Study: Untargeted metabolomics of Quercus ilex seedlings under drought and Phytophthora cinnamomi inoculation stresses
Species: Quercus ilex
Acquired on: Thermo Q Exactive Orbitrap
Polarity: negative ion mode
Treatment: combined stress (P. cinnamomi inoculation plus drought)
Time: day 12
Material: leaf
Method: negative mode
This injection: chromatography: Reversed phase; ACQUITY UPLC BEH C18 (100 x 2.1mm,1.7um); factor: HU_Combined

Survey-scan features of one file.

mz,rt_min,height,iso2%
237.8974,0.39,8.9e5,-
212.9386,0.39,1.8e6,-
184.9436,0.39,1.4e6,-
100.9335,0.40,3.4e6,-
262.9213,0.40,3.2e6,-
232.9316,0.40,1.8e6,-
144.9233,0.40,1.5e6,-
256.9551,0.40,1.0e6,-
278.9246,0.41,8.0e6,25
164.9443,0.41,4.6e6,14
114.9886,0.41,4.0e6,-
322.9411,0.41,2.3e6,24
192.9393,0.41,2.2e6,-
275.9058,0.41,2.2e6,-
148.9495,0.41,2.0e6,-
292.9581,0.41,1.3e6,42
264.9632,0.41,1.1e6,-
408.9335,0.41,1.1e6,-
324.9300,0.41,9.3e5,27
262.9300,0.41,3.3e6,52
392.9050,0.41,2.7e6,-
393.9057,0.41,1.2e6,-
389.8864,0.41,1.2e6,28
394.9020,0.41,1.1e6,-
506.8848,0.41,1.0e6,-
332.9380,0.42,1.0e6,-
701.8859,0.42,9.0e5,-
132.9811,0.43,2.6e6,-
70.9987,0.43,9.7e5,-
473.9256,0.43,4.8e6,-
588.9034,0.43,3.1e6,29
426.9185,0.43,1.3e6,-
359.9450,0.43,1.2e6,-
702.8845,0.43,1.1e6,31
588.4049,0.43,8.8e5,-
730.3804,0.43,8.2e5,-
560.9090,0.43,7.7e5,34
472.9245,0.44,8.6e6,-
114.9884,0.44,8.4e6,15
516.8966,0.44,7.2e6,45
474.9224,0.44,5.1e6,27
390.9327,0.44,3.4e6,-
586.9049,0.44,3.3e6,-
587.9058,0.44,2.7e6,-
131.9843,0.44,2.7e6,-
730.8794,0.44,2.5e6,-
358.9441,0.44,2.5e6,-
417.8920,0.44,2.2e6,-
616.8986,0.44,2.2e6,32
614.8996,0.44,2.1e6,-
615.9004,0.44,2.1e6,-
729.8807,0.44,2.0e6,-
418.8940,0.44,1.5e6,-
728.8802,0.44,1.4e6,-
602.8820,0.44,1.2e6,-
360.9418,0.44,1.2e6,-
532.8740,0.44,1.2e6,29
630.8768,0.44,1.1e6,58
603.8830,0.44,1.0e6,-
672.8904,0.44,1.0e6,-
604.8810,0.44,1.0e6,-
558.9096,0.44,9.8e5,-
744.8564,0.44,9.5e5,90
844.8609,0.44,9.2e5,-
540.8977,0.44,8.2e5,-
145.9417,0.44,8.0e5,-
531.8720,0.44,7.6e5,-
144.9991,0.44,7.5e5,-
303.9116,0.44,7.4e6,15
276.9536,0.44,6.2e6,-
102.9886,0.44,2.2e6,-
488.9023,0.44,1.2e6,43
312.9030,0.44,1.0e6,-
314.8996,0.44,8.9e5,-
454.9266,0.45,3.7e6,-
470.9018,0.45,3.1e6,-
456.9238,0.45,1.6e6,-
189.9314,0.45,1.6e6,-
312.9512,0.45,1.2e6,-
228.9634,0.45,6.8e6,-
408.9335,0.45,6.1e6,-
356.9205,0.45,5.2e6,-
132.9233,0.45,3.5e6,-
134.9878,0.45,3.3e6,-
210.9921,0.45,3.1e6,-
207.9310,0.45,2.9e6,-
100.9335,0.45,2.7e6,-
115.9206,0.45,2.7e6,-
606.8764,0.45,1.4e6,-
690.8375,0.45,8.0e5,-
326.9010,0.46,8.7e6,26
362.9406,0.46,5.6e6,-
227.9662,0.46,4.8e6,-
287.0846,0.46,4.4e6,15
462.8761,0.46,4.1e6,-
371.0458,0.46,2.4e6,-
355.0719,0.46,2.4e6,-
446.9021,0.46,2.3e6,-
576.8565,0.46,2.1e6,-
296.9505,0.46,1.7e6,-
530.8633,0.46,1.6e6,-
439.0334,0.46,1.5e6,-
176.9621,0.46,1.0e6,-
204.9568,0.46,9.6e5,-
258.9171,0.46,8.2e5,-
364.8693,0.46,8.5e6,-
332.9217,0.46,7.1e6,-
432.8569,0.46,5.5e6,-
410.8626,0.46,4.8e6,-
478.8501,0.46,2.7e6,-
316.9476,0.46,2.1e6,-
282.9062,0.46,2.1e6,-
266.9323,0.46,1.2e6,-
522.9942,0.46,8.1e5,-
296.8820,0.47,6.0e6,-
325.0529,0.47,5.2e6,-
212.9208,0.47,3.4e6,-
341.0267,0.47,3.1e6,-
309.0791,0.47,2.9e6,-
393.0404,0.47,2.4e6,-
222.0494,0.47,1.6e6,-
197.0930,0.47,1.4e6,-
330.0779,0.47,4.8e6,-
194.1032,0.47,4.4e6,-
282.9948,0.47,4.0e6,-
335.1569,0.47,1.8e6,-
186.9294,0.47,1.2e6,-
266.9693,0.48,4.8e6,-
89.0242,0.48,3.8e6,-
180.9308,0.48,2.4e6,-
194.0667,0.48,1.4e6,-
250.9953,0.48,5.7e6,-
189.0048,0.48,5.5e6,-
118.0509,0.48,5.1e6,-
78.9588,0.48,5.0e6,-
216.9186,0.48,4.9e6,-
251.0048,0.48,4.4e6,-
154.9280,0.48,4.0e6,-
232.8925,0.48,3.5e6,-
371.1305,0.48,3.4e6,-
298.1138,0.48,2.9e6,-
127.0512,0.48,2.7e6,-
133.0503,0.48,2.5e6,-
102.9567,0.48,1.9e6,-
271.0810,0.48,1.6e6,-
269.0877,0.48,1.4e6,-
148.0614,0.48,1.1e6,-
316.1147,0.48,7.6e5,-
305.0640,0.49,5.8e6,-
243.0384,0.49,5.5e6,-
116.9284,0.49,5.1e6,-
220.0822,0.49,4.8e6,-
216.9281,0.49,3.2e6,-
266.0878,0.49,3.1e6,-
247.0588,0.49,2.8e6,-
88.0403,0.49,2.5e6,-
232.9019,0.49,2.3e6,-
180.9214,0.49,1.9e6,-
391.0761,0.49,7.9e6,-
261.0377,0.49,7.5e6,-
128.0352,0.49,6.9e6,-
243.0273,0.49,6.4e6,-
294.0830,0.49,6.1e6,-
189.0516,0.49,6.0e6,-
176.9357,0.49,5.3e6,-
102.0559,0.49,4.1e6,-
367.0649,0.49,3.9e6,-
176.0564,0.49,3.7e6,-
203.0671,0.49,3.6e6,-
217.0186,0.49,3.4e6,-
326.1087,0.49,3.3e6,-
263.0882,0.49,3.2e6,-
162.0408,0.49,2.7e6,-
217.0208,0.49,2.3e6,-
283.0667,0.49,2.1e6,-
167.9972,0.49,2.1e6,-
279.0831,0.49,2.0e6,-
405.1249,0.49,1.7e6,-
132.9461,0.49,1.4e6,-
222.0617,0.49,1.3e6,-
255.0722,0.49,1.2e6,-
337.0442,0.50,7.8e6,-
307.1144,0.50,6.7e6,-
283.0491,0.50,6.6e6,-
399.0944,0.50,5.4e6,-
413.1105,0.50,5.3e6,-
243.0177,0.50,5.1e6,-
259.0219,0.50,4.5e6,-
471.1352,0.50,4.3e6,-
259.0127,0.50,4.2e6,-
244.0225,0.50,3.6e6,-
457.1669,0.50,3.5e6,-
279.0479,0.50,3.1e6,-
262.9863,0.50,2.9e6,-
233.0774,0.50,2.7e6,-
368.0880,0.50,2.4e6,-
472.1665,0.50,2.1e6,-
405.0923,0.50,2.0e6,-
471.1824,0.50,1.9e6,-
246.9777,0.50,1.8e6,-
393.0821,0.50,1.7e6,-
300.0484,0.50,1.7e6,-
152.9957,0.50,1.6e6,-
291.0475,0.50,1.6e6,-
250.0930,0.50,1.5e6,-
521.0676,0.50,1.3e6,-
213.5441,0.50,1.3e6,-
174.0881,0.50,1.1e6,-
233.0432,0.50,8.0e5,-
308.0985,0.50,8.2e6,-
218.0668,0.50,7.7e6,-
382.1035,0.50,7.3e6,-
263.0171,0.50,7.2e6,-
85.0293,0.50,6.8e6,-
197.0221,0.50,6.5e6,-
338.0775,0.50,6.1e6,-
264.0722,0.50,5.7e6,-
213.0168,0.50,4.4e6,-
351.1099,0.50,4.2e6,-
359.1193,0.50,3.9e6,-
278.9810,0.50,3.8e6,-
202.0719,0.50,3.8e6,-
335.0383,0.50,3.7e6,-
98.9642,0.50,3.4e6,-
325.1138,0.50,3.4e6,-
381.0842,0.50,3.3e6,-
258.9820,0.50,3.3e6,-
280.1034,0.50,3.2e6,-
336.0982,0.50,3.2e6,-
473.1632,0.50,3.0e6,-
260.9802,0.50,2.9e6,-
190.0722,0.50,2.8e6,-
155.0020,0.50,2.8e6,-
206.0666,0.50,2.5e6,-
97.9594,0.50,2.0e6,-
333.0589,0.50,1.7e6,-
491.1614,0.50,1.7e6,-
261.0283,0.50,1.6e6,-
95.0137,0.50,1.6e6,-
373.0983,0.50,1.5e6,-
170.9968,0.50,1.2e6,-
521.1719,0.50,1.2e6,-
335.0287,0.51,8.4e6,-
307.0339,0.51,6.6e6,-
151.0611,0.51,5.8e6,-
409.0772,0.51,4.6e6,-
297.0823,0.51,4.4e6,-
94.9807,0.51,4.3e6,-
226.0570,0.51,4.3e6,-
118.9984,0.51,4.0e6,-
347.0750,0.51,3.4e6,-
138.9705,0.51,3.4e6,-
477.1460,0.51,2.6e6,-
281.0511,0.51,2.6e6,-
433.1198,0.51,2.2e6,-
73.0293,0.51,2.1e6,-
203.0308,0.51,2.0e6,-
563.1821,0.51,1.6e6,-
79.9572,0.51,1.4e6,-
360.0238,0.52,8.7e6,-
360.0336,0.52,8.5e6,-
395.0998,0.52,8.2e6,-
363.1105,0.52,7.1e6,-
604.1726,0.52,6.7e6,-
409.0646,0.52,4.9e6,-
535.1511,0.52,4.5e6,-
431.1402,0.52,4.4e6,-
197.0662,0.52,3.2e6,-
399.1143,0.52,2.4e6,-
455.1235,0.52,2.1e6,-
196.9761,0.52,2.0e6,-
505.1775,0.52,1.6e6,-
601.1337,0.52,1.4e6,-
83.0137,0.52,1.3e6,-
287.0524,0.52,1.0e6,-
127.0400,0.52,9.7e5,-
91.4606,0.52,8.3e5,-
355.1243,0.52,8.3e6,-
369.1035,0.52,7.4e6,-
149.0089,0.52,6.5e6,-
287.0441,0.52,4.7e6,-
192.3157,0.52,3.9e6,-
189.8082,0.52,3.9e6,-
151.0068,0.52,3.6e6,-
227.0323,0.52,3.5e6,-
97.7781,0.52,1.6e6,-
275.0172,0.52,1.5e6,-
97.0293,0.52,9.4e5,-
96.0324,0.52,8.9e5,-
591.1770,0.52,8.1e5,-
545.1718,0.53,7.8e6,-
503.1615,0.53,7.0e6,-
110.9756,0.53,6.6e6,-
337.0771,0.53,5.7e6,-
95.7816,0.53,5.6e6,-
192.3112,0.53,5.1e6,-
295.0668,0.53,4.9e6,-
451.0743,0.53,4.7e6,-
189.8130,0.53,4.7e6,-
336.0932,0.53,4.2e6,-
187.0362,0.53,3.7e6,-
236.0772,0.53,3.5e6,-
208.0540,0.53,3.2e6,-
235.0455,0.53,3.1e6,-
109.0293,0.53,1.6e6,-
210.0078,0.53,1.5e6,-
239.0227,0.53,1.4e6,-
285.0650,0.53,1.3e6,-
303.0387,0.53,1.3e6,-
323.0978,0.53,1.2e6,-
397.0981,0.53,8.9e6,-
305.0687,0.53,7.8e6,-
408.1188,0.53,5.6e6,-
207.0146,0.53,4.7e6,-
405.0838,0.53,3.9e6,-
415.1091,0.53,3.9e6,-
134.0471,0.53,3.3e6,-
144.0300,0.53,2.9e6,-
174.0404,0.53,2.7e6,-
783.0679,0.53,2.3e6,-
686.0644,0.53,2.3e6,-
139.0035,0.53,2.2e6,-
304.0718,0.53,2.0e6,-
489.1823,0.53,1.8e6,-
339.0925,0.53,1.7e6,-
192.3444,0.53,1.7e6,-
189.7801,0.53,1.7e6,-
249.0612,0.53,1.6e6,-
523.1295,0.53,1.3e6,-
307.0664,0.53,1.2e6,-
93.0343,0.53,8.9e5,-
189.0039,0.54,7.3e6,-
193.0712,0.54,7.0e6,-
181.0717,0.54,5.4e6,-
75.0086,0.54,5.1e6,-
605.1933,0.54,4.9e6,-
202.0356,0.54,4.9e6,-
513.1451,0.54,4.5e6,-
348.0980,0.54,4.3e6,-
211.0819,0.54,4.0e6,-
232.0459,0.54,3.8e6,-
159.0296,0.54,3.3e6,-
246.0072,0.54,2.9e6,-
473.1508,0.54,2.8e6,-
251.0407,0.54,2.7e6,-
331.0668,0.54,2.6e6,-
259.0570,0.54,2.4e6,-
343.0667,0.54,2.3e6,-
190.0356,0.54,2.0e6,-
311.0982,0.54,1.3e6,-
114.0559,0.54,1.1e6,-
319.0469,0.54,1.0e6,-
195.0327,0.54,1.0e6,-
355.0305,0.54,7.4e6,-
87.0085,0.54,7.3e6,-
117.0192,0.54,3.2e6,-
265.0562,0.54,2.4e6,-
219.0144,0.54,1.9e6,-
356.1275,0.54,1.7e6,-
241.0463,0.54,1.6e6,-
531.1567,0.54,7.6e5,-
85.0292,0.55,5.9e6,-
305.0644,0.55,4.8e6,-
99.0086,0.55,4.2e6,-
170.9933,0.55,3.6e6,-
175.0246,0.55,2.7e6,-
72.9929,0.55,2.3e6,-
509.1269,0.55,2.0e6,-
189.0404,0.55,1.7e6,-
429.0334,0.55,1.6e6,-
154.9985,0.55,1.6e6,-
294.0522,0.55,1.1e6,-
189.8054,0.55,9.1e5,-
192.3460,0.55,9.1e5,-
168.0663,0.55,8.6e5,-
321.0130,0.55,4.5e6,-
419.0486,0.55,4.2e6,-
277.0234,0.55,3.4e6,-
579.0288,0.55,2.4e6,-
141.0192,0.55,1.7e6,-
303.0120,0.55,1.4e6,-
179.0473,0.55,1.2e6,-
318.9972,0.55,1.1e6,-
239.0593,0.55,1.0e6,-
475.1298,0.55,8.5e5,-
251.0088,0.55,8.3e5,-
300.9867,0.55,7.8e5,-
321.0630,0.56,5.5e6,-
647.2035,0.56,5.1e6,-
448.0312,0.56,3.8e6,-
303.0024,0.56,3.1e6,-
441.0333,0.56,3.1e6,-
127.0034,0.56,3.0e6,-
436.0305,0.56,2.8e6,-
188.0561,0.56,2.6e6,-
222.9777,0.56,1.8e6,-
645.1877,0.56,1.6e6,-
134.8945,0.56,1.5e6,-
403.0334,0.56,1.5e6,-
320.0665,0.56,1.3e6,-
